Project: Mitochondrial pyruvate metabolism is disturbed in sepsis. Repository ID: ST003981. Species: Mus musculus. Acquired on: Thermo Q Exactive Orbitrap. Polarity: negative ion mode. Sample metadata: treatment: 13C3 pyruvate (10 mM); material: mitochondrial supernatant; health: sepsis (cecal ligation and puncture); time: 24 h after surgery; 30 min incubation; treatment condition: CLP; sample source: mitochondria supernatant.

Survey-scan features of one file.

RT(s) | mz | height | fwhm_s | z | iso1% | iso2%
1762 | 130.944 | 1.5e7 | 5 | - | - | -
1765 | 397.225 | 2.1e7 | 10 | 1 | 19 | 4
1766 | 115.921 | 2.6e7 | 5 | - | - | -
1767 | 212.075 | 5.0e7 | 3 | - | - | -
1771 | 115.921 | 2.5e7 | 6 | - | - | -
1771 | 212.075 | 5.2e7 | 4 | - | - | -
1773 | 115.921 | 2.3e7 | 3 | - | - | -
1773 | 130.944 | 1.4e7 | 5 | - | - | -
1776 | 212.075 | 5.4e7 | 5 | - | - | -
1777 | 293.178 | 1.9e7 | 10 | 1 | 15 | 4
1778 | 130.944 | 1.3e7 | 7 | - | - | -
1781 | 212.075 | 5.3e7 | 6 | - | - | -
1785 | 325.182 | 1.2e7 | 7 | 1 | 19 | -
1788 | 130.944 | 1.4e7 | 2 | - | - | -
1788 | 413.301 | 1.3e7 | 14 | 1 | 23 | -
1790 | 344.242 | 3.1e7 | 14 | - | - | -
1798 | 130.944 | 1.3e7 | 9 | - | - | -
1808 | 212.075 | 5.7e7 | 29 | - | - | -
1812 | 400.305 | 2.8e7 | 13 | 1 | 24 | 3
1812 | 354.263 | 1.4e7 | 13 | 1 | 21 | 2
1816 | 115.921 | 2.0e7 | 21 | - | - | -
1816 | 391.287 | 1.5e7 | 250 | - | - | -
1826 | 415.316 | 1.5e7 | 28 | 1 | 24 | 4
1830 | 212.075 | 6.1e7 | 24 | - | - | -
1830 | 87.045 | 1.8e7 | 5 | - | - | -
1832 | 254.370 | 5.5e7 | 12 | 1 | 16 | 1
1833 | 253.364 | 1.2e7 | 12 | 1 | 3 | -
1834 | 87.045 | 1.8e7 | 3 | - | - | -
1839 | 115.921 | 2.0e7 | 4 | - | - | -
1844 | 427.389 | 1.6e7 | 14 | 1 | 26 | 4
1847 | 212.075 | 6.4e7 | 14 | - | - | -
1855 | 115.921 | 1.9e7 | 5 | - | - | -
1860 | 115.921 | 2.2e7 | 5 | - | - | -
1862 | 115.921 | 2.1e7 | 4 | - | - | -
1867 | 87.045 | 1.6e7 | 4 | - | - | -
1869 | 427.389 | 2.3e7 | 13 | 1 | 27 | 3
1871 | 115.921 | 2.6e7 | 10 | - | - | -
1874 | 212.075 | 6.7e7 | 10 | - | - | -
1876 | 115.921 | 2.3e7 | 3 | - | - | -
1877 | 87.045 | 1.6e7 | 2 | - | - | -
1887 | 212.075 | 6.5e7 | 5 | - | - | -
1887 | 115.921 | 2.5e7 | 12 | - | - | -
1887 | 130.944 | 1.4e7 | 41 | - | - | -
1889 | 115.921 | 2.4e7 | 2 | - | - | -
1891 | 130.944 | 1.6e7 | 3 | 1 | 1 | -
1892 | 115.921 | 2.7e7 | 3 | - | - | -
1893 | 115.921 | 2.6e7 | 6 | - | - | -
1894 | 212.075 | 6.6e7 | 2 | - | - | -
1896 | 130.944 | 1.6e7 | 10 | - | - | -
1896 | 438.358 | 3.3e7 | 16 | 1 | 28 | 4
1902 | 212.075 | 6.8e7 | 4 | - | - | -
1904 | 212.075 | 6.9e7 | 2 | - | - | -
1907 | 212.075 | 7.1e7 | 2 | - | - | -
1907 | 255.232 | 2.2e8 | 14 | 1 | 17 | 1
1911 | 130.944 | 1.6e7 | 9 | 1 | 1 | -
1913 | 212.075 | 7.1e7 | 10 | - | - | -
1915 | 130.944 | 1.6e7 | 3 | - | - | -
1916 | 115.921 | 3.2e7 | 12 | - | - | -
1916 | 87.045 | 1.6e7 | 3 | - | - | -
1919 | 212.075 | 6.8e7 | 2 | - | - | -
1920 | 87.045 | 1.5e7 | 2 | - | - | -
1923 | 212.075 | 6.8e7 | 6 | - | - | -
1923 | 115.921 | 2.6e7 | 2 | - | - | -
1929 | 115.921 | 2.3e7 | 3 | - | - | -
1929 | 130.944 | 1.5e7 | 6 | - | - | -
1935 | 212.075 | 7.0e7 | 10 | - | - | -
1936 | 130.944 | 1.5e7 | 9 | - | - | -
1939 | 212.075 | 7.2e7 | 6 | - | - | -
1942 | 885.546 | 1.6e7 | 45 | - | - | -
1943 | 115.921 | 2.5e7 | 2 | - | - | -
1944 | 87.045 | 1.5e7 | 3 | - | - | -
1945 | 212.075 | 7.0e7 | 6 | - | - | -
1948 | 130.944 | 1.6e7 | 7 | - | - | -
1949 | 115.921 | 2.7e7 | 14 | - | - | -
1949 | 212.075 | 6.9e7 | 3 | - | - | -
1951 | 212.075 | 7.0e7 | 3 | - | - | -
1952 | 87.045 | 1.6e7 | 11 | - | - | -
1956 | 130.944 | 1.5e7 | 6 | - | - | -
1959 | 115.921 | 2.3e7 | 5 | - | - | -
1962 | 212.075 | 7.1e7 | 14 | - | - | -
1963 | 115.921 | 2.2e7 | 2 | - | - | -
1965 | 115.921 | 2.3e7 | 5 | - | - | -
1965 | 130.944 | 1.4e7 | 7 | - | - | -
1966 | 87.045 | 1.6e7 | 6 | - | - | -
1969 | 115.921 | 2.2e7 | 4 | - | - | -
1969 | 130.944 | 1.4e7 | 6 | - | - | -
1969 | 212.075 | 7.3e7 | 2 | - | - | -
1970 | 87.045 | 1.6e7 | 8 | - | - | -
1972 | 212.075 | 7.2e7 | 10 | - | - | -
1973 | 130.944 | 1.4e7 | 3 | - | - | -
1976 | 115.921 | 2.3e7 | 16 | - | - | -
1976 | 130.944 | 1.4e7 | 6 | - | - | -
1986 | 87.045 | 1.6e7 | 10 | - | - | -
1986 | 212.075 | 7.4e7 | 4 | - | - | -
1987 | 283.263 | 3.2e7 | 3 | - | - | -
1991 | 212.075 | 7.4e7 | 3 | - | - | -
1991 | 283.263 | 6.2e7 | 4 | 1 | 19 | -
1992 | 87.045 | 1.5e7 | 9 | - | - | -
1994 | 212.075 | 7.6e7 | 3 | - | - | -
1999 | 87.045 | 1.4e7 | 3 | - | - | -
2002 | 212.075 | 7.3e7 | 7 | - | - | -
2002 | 87.045 | 1.5e7 | 12 | - | - | -
2007 | 212.075 | 7.3e7 | 6 | 1 | 11 | -
2010 | 816.573 | 2.6e7 | 173 | - | - | -
2010 | 212.075 | 7.5e7 | 3 | - | - | -
2012 | 212.075 | 7.7e7 | 14 | - | - | -
2014 | 817.577 | 1.2e7 | 170 | - | - | -
2015 | 87.045 | 1.5e7 | 11 | - | - | -
2025 | 115.921 | 1.2e7 | 15 | - | - | -
2026 | 212.075 | 7.1e7 | 3 | - | - | -
2027 | 87.045 | 1.5e7 | 13 | - | - | -
2048 | 87.045 | 1.6e7 | 22 | - | - | -
2049 | 115.921 | 1.3e7 | 7 | - | - | -
2051 | 212.075 | 6.8e7 | 8 | - | - | -
2053 | 115.921 | 1.6e7 | 10 | - | - | -
2055 | 87.045 | 1.5e7 | 6 | - | - | -
2057 | 212.075 | 6.6e7 | 7 | - | - | -
2061 | 87.045 | 1.5e7 | 9 | - | - | -
2063 | 141.017 | 3.1e7 | 8 | - | - | -
2063 | 212.075 | 6.2e7 | 13 | - | - | -
2066 | 141.017 | 4.1e7 | 3 | - | - | -
2066 | 115.921 | 1.9e7 | 10 | - | - | -
2070 | 141.017 | 5.8e7 | 5 | - | - | -
2074 | 87.045 | 1.3e7 | 13 | - | - | -
2076 | 141.017 | 1.2e8 | 2 | - | - | -
2079 | 141.017 | 1.4e8 | 2 | - | - | -
2080 | 115.921 | 1.8e7 | 26 | - | - | -
2081 | 387.024 | 1.3e7 | 16 | 1 | 11 | 2
2082 | 141.017 | 1.5e8 | 6 | 1 | 0 | 1
2082 | 305.021 | 2.7e7 | 18 | 1 | 9 | 2
2082 | 223.019 | 2.6e7 | 21 | 1 | 7 | -
2082 | 212.075 | 4.6e7 | 7 | - | - | -
2085 | 141.017 | 1.4e8 | 2 | - | - | -
2088 | 212.075 | 4.4e7 | 53 | - | - | -
2100 | 141.017 | 7.2e7 | 7 | - | - | -
2101 | 201.025 | 2.0e7 | 21 | 1 | 6 | 14
2103 | 115.921 | 1.5e7 | 8 | - | - | -
2112 | 217.002 | 3.3e7 | 35 | 1 | 7 | 1
2119 | 141.017 | 3.2e7 | 27 | - | - | -
2124 | 115.921 | 1.3e7 | 9 | - | - | -
2132 | 115.921 | 1.3e7 | 2 | - | - | -
2143 | 141.017 | 2.2e7 | 5 | - | - | -
2146 | 212.075 | 2.9e7 | 24 | - | - | -
2146 | 234.975 | 2.7e7 | 58 | - | - | -
2156 | 141.017 | 2.2e7 | 11 | - | - | -
2156 | 115.921 | 1.7e7 | 24 | - | - | -
2158 | 141.017 | 1.8e7 | 3 | - | - | -
2163 | 141.017 | 1.9e7 | 9 | - | - | -
2164 | 141.017 | 1.6e7 | 2 | - | - | -
2164 | 115.921 | 1.3e7 | 2 | - | - | -
2169 | 115.921 | 1.4e7 | 3 | - | - | -
2171 | 141.017 | 1.8e7 | 10 | - | - | -
2174 | 115.921 | 1.3e7 | 3 | - | - | -
2180 | 141.017 | 1.5e7 | 2 | - | - | -
2185 | 115.921 | 1.3e7 | 2 | - | - | -
2188 | 115.921 | 1.3e7 | 2 | - | - | -
2191 | 141.017 | 1.6e7 | 2 | - | - | -
2199 | 141.017 | 1.4e7 | 2 | - | - | -
2201 | 115.921 | 1.4e7 | 4 | - | - | -
2204 | 141.017 | 1.3e7 | 3 | - | - | -
